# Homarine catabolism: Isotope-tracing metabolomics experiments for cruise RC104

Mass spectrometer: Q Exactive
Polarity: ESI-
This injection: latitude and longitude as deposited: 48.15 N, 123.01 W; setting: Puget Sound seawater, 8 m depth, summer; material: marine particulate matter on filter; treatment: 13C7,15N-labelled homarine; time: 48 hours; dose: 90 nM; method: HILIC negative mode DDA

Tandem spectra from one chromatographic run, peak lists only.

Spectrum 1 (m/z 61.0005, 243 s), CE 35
-----
60.9918	1000
-----

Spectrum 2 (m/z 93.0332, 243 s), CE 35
-----
65.0132	17
65.0384	12
66.0337	10
73.0103	31
74.9895	6
83.0464	6
90.9968	5
93.0333	1000
-----

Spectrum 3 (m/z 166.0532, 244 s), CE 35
-----
79.9561	454
80.9639	37
166.0534	1000
-----

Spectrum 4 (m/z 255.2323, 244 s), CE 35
-----
255.2327	1000
-----

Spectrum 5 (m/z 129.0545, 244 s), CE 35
-----
83.0488	1000
85.0646	657
104.1079	324
105.9717	327
111.0439	579
129.0544	952
-----

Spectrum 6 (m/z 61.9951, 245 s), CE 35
-----
60.9918	8
61.9871	1000
61.9952	470
-----

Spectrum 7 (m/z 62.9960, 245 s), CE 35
-----
60.9918	5
62.9961	1000
-----

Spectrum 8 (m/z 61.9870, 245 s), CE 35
-----
60.9918	6
61.9871	1000
61.9952	420
-----

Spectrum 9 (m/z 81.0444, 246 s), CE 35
-----
64.0180	54
65.0132	184
81.0445	1000
-----

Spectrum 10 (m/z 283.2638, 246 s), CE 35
-----
283.2640	1000
-----

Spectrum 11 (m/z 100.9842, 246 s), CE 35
-----
56.9946	1000
58.0285	159
60.9919	443
67.8931	100
80.0893	103
-----

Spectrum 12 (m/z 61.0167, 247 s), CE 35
-----
60.9918	1000
-----

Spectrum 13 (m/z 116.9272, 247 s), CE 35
-----
73.0282	10
90.0085	15
99.9245	199
116.9273	1000
-----

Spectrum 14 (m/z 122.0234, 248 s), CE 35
-----
50.9963	90
56.9946	108
81.0447	102
94.0286	112
106.9071	80
122.0235	1000
-----

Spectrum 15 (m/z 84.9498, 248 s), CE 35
-----
68.9550	52
84.9499	1000
-----

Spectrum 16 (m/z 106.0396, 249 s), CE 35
-----
50.0648	6
59.9953	29
64.0180	110
65.0132	165
70.0144	7
70.8995	6
71.0496	7
79.0289	11
85.0066	7
106.0398	1000
-----

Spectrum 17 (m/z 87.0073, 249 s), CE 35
-----
51.9348	96
55.0334	90
87.0074	1000
-----

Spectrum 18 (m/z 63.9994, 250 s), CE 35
-----
54.2675	23
61.6191	26
63.9994	1000
-----

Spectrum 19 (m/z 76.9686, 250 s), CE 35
-----
59.9660	29
59.9840	48
76.9688	1000
-----

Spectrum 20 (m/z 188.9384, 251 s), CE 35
-----
56.9945	885
59.9840	168
65.0132	23
82.9527	180
83.0488	25
101.0596	20
103.0579	20
106.0396	36
147.0663	31
171.0661	19
188.9385	1000
-----

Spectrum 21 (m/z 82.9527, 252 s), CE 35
-----
66.9580	53
82.9529	1000
-----

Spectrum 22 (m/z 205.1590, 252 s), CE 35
-----
56.9945	53
59.9840	12
166.0534	36
189.1275	6
205.1590	1000
-----

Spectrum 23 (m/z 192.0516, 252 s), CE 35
-----
55.0147	23
67.0286	27
72.0221	30
96.0885	28
125.1470	31
134.0223	324
158.8512	33
172.1236	33
177.0283	1000
192.0518	794
-----

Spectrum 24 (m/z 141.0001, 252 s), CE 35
-----
58.9515	80
60.0829	79
63.9612	794
74.9925	1000
79.9301	112
93.0332	129
141.0005	836
-----

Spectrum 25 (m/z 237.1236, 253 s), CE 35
-----
58.8944	5
94.8958	5
137.0704	8
150.1277	10
193.1336	63
223.0349	11
237.1240	1000
-----

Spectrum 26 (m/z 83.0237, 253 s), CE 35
-----
66.9579	557
83.0238	1000
-----

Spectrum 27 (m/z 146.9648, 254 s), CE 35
-----
61.9871	1000
105.9225	22
106.0395	24
106.9141	24
119.0238	61
144.8625	23
-----

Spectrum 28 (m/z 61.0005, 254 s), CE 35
-----
60.9918	1000
-----

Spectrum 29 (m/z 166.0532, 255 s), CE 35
-----
79.9561	483
80.9639	37
166.0533	1000
-----

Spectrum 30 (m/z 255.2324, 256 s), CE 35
-----
255.2326	1000
-----

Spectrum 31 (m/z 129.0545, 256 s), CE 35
-----
83.0490	1000
85.0646	328
111.0439	634
115.0472	236
129.0547	639
-----

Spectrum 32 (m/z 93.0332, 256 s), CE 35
-----
65.0133	12
65.0384	16
65.9972	9
66.0336	9
73.0102	41
74.9894	12
78.9100	6
79.0287	5
93.0333	1000
-----

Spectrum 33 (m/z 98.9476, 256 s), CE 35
-----
57.0331	5
71.0126	7
82.9528	28
98.9477	1000
-----

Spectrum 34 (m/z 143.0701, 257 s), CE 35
-----
59.0127	301
71.0490	202
76.9901	201
78.9466	121
96.0863	112
99.9247	390
113.0596	183
143.0703	1000
-----

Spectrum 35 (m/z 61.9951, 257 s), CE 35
-----
60.9919	6
61.9871	1000
61.9952	413
-----

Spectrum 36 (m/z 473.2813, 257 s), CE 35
-----
64.0109	8
78.9577	8
86.0214	8
100.8986	6
113.8803	6
181.0443	7
205.1589	72
233.9803	7
279.2943	7
302.0118	11
303.3668	7
394.2172	8
413.4162	7
457.2510	41
473.2822	1000
-----

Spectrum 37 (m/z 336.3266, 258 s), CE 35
-----
52.0248	14
58.0285	38
84.9497	24
108.0339	18
126.8961	17
148.9975	15
254.9066	18
294.9000	15
333.7890	16
336.3271	1000
-----

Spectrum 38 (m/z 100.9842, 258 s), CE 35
-----
56.9945	1000
58.0286	224
59.9617	128
60.9919	504
61.9871	134
69.8859	138
72.8922	139
74.9926	151
84.9500	211
-----

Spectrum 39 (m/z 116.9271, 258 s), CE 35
-----
73.0282	13
99.9245	189
116.9273	1000
-----

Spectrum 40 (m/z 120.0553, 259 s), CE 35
-----
61.9001	31
61.9871	64
65.9972	38
68.9012	31
79.9559	41
114.9307	38
120.0554	1000
-----

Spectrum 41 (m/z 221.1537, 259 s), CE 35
-----
50.0288	6
50.9637	5
56.9945	6
73.0393	39
112.1051	5
115.8850	6
121.0284	10
147.0440	11
149.0596	6
154.9463	5
164.0711	9
164.0831	16
207.1380	11
221.1541	1000
-----

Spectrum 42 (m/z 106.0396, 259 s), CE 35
-----
51.9956	9
59.9953	40
64.0180	86
65.0132	140
73.9810	8
79.0289	12
88.9728	9
106.0398	1000
-----

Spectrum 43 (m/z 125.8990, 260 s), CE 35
-----
65.9486	21
67.0678	21
96.0748	20
97.9968	21
125.8985	1000
-----

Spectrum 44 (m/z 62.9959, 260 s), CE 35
-----
62.9961	1000
-----

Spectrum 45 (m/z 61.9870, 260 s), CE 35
-----
60.9919	7
61.9871	1000
61.9951	419
-----

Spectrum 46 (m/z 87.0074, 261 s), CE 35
-----
66.9291	72
66.9418	75
72.8747	86
87.0074	1000
-----

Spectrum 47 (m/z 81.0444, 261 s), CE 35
-----
64.0180	53
65.0132	165
81.0445	1000
-----

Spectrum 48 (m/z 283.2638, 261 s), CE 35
-----
283.2639	1000
-----

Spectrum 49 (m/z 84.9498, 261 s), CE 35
-----
68.9550	48
84.9499	1000
-----

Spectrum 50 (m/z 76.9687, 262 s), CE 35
-----
59.9660	30
59.9840	14
76.9687	1000
-----

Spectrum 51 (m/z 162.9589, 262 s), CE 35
-----
56.9945	1000
80.0106	20
82.0399	41
96.9871	26
120.0560	22
121.0508	210
122.9664	450
136.0507	46
140.9770	290
162.9591	99
-----

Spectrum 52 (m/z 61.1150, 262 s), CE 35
-----
60.9918	1000
-----

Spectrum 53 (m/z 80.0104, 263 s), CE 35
-----
51.2349	840
54.1959	755
61.9693	1000
64.3466	735
70.3880	800
74.9528	770
-----

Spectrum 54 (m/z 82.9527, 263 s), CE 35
-----
66.9580	50
82.9529	1000
-----

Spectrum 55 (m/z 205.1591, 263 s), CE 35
-----
56.9945	53
59.9840	12
72.9685	6
166.0533	33
189.1278	7
205.1591	1000
-----

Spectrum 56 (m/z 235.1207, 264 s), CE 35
-----
177.0912	328
190.0990	16
201.0911	10
203.0710	13
207.1382	38
216.1024	17
217.0865	34
217.1103	48
218.0942	153
220.0975	53
220.1463	29
235.1210	1000
-----

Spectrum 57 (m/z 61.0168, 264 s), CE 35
-----
60.9918	1000
-----

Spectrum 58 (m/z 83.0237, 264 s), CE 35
-----
66.9580	753
83.0238	1000
-----

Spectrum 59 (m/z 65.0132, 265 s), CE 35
-----
63.6347	12
64.0054	24
64.9689	19
65.0132	1000
-----

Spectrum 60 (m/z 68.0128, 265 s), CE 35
-----
50.0024	390
52.7888	20
60.3532	21
62.0627	20
63.2867	23
65.9971	38
68.0129	1000
-----
